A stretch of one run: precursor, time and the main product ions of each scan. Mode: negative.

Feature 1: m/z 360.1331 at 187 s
46.993 33
92.923 33
152.043 33
157.074 100
158.060 67
254.081 33
322.085 33
342.047 33

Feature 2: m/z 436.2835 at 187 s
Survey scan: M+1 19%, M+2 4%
78.959 85
90.904 7
106.938 4
121.998 4
122.880 5
140.015 34
152.999 5
159.962 63
191.930 11
196.035 100
197.972 4
203.952 99
207.928 5
234.919 4
235.922 28
237.229 4
239.233 40
246.931 4
247.941 28
279.917 4
304.977 4
318.956 4
348.974 9
359.976 4
375.227 27

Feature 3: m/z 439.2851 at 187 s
78.958 12
79.958 6
140.013 9
159.964 12
166.027 6
196.039 35
203.956 12
205.947 6
239.242 24
247.939 6
375.235 15
376.237 6
436.277 100
437.285 12
439.288 6

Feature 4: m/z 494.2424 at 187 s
78.960 7
134.049 3
140.010 3
140.018 3
196.039 10
203.950 7
239.238 7
242.078 3
247.941 3
269.247 45
375.229 7
434.896 3
436.283 100
436.959 3
437.261 3
494.245 7

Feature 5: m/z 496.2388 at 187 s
78.964 7
140.978 7
196.045 7
239.233 4
268.233 4
269.252 19
270.253 4
282.245 4
436.233 4
436.283 100
437.270 4
437.299 4
438.287 4
494.210 4
494.310 7
494.326 4
494.351 4
496.234 4

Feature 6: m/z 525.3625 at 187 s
130.088 17
140.010 35
196.049 17
197.046 35
214.041 17
230.194 17
283.247 17
284.243 35
285.246 17
301.224 17
322.047 17
327.232 70
328.237 100
329.246 35
436.263 52
436.304 35
475.318 17
476.265 17
494.204 17
494.345 17
496.199 17
496.230 17
525.368 70

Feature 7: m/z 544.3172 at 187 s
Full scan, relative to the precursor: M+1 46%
152.995 14
267.226 42
267.240 56
268.229 14
269.249 42
269.261 14
270.255 14
284.246 28
328.227 28
328.247 14
436.280 28
492.294 56
492.338 14
493.296 28
494.323 100
494.351 42
494.376 14
509.033 14
525.291 14
525.361 28
526.283 14

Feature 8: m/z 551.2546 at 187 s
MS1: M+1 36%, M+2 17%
189.057 17
216.077 17
269.249 34
269.261 17
273.155 17
281.257 17
436.292 34
450.208 34
492.297 34
492.319 34
492.332 34
492.347 17
494.307 34
494.326 69
494.348 52
494.360 17
507.211 68
507.230 100
507.272 34
508.228 17
551.248 69

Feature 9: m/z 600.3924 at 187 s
281.254 33
284.035 33
450.184 33
492.335 33
494.367 33
507.218 100
524.267 33
551.235 33
551.271 33
600.391 33

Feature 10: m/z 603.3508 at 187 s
157.007 50
175.021 50
427.311 100
450.202 50
564.260 50
600.380 100
603.359 50

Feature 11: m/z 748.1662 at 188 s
92.922 100
427.328 100
480.303 100

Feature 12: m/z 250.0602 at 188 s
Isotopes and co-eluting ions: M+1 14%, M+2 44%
82.041 100

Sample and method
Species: Homo sapiens
Mass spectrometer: ABI Sciex 6600 TripleTOF
Strain: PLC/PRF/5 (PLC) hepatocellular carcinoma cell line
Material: Cultured cells
Genotype: wild type
Sample: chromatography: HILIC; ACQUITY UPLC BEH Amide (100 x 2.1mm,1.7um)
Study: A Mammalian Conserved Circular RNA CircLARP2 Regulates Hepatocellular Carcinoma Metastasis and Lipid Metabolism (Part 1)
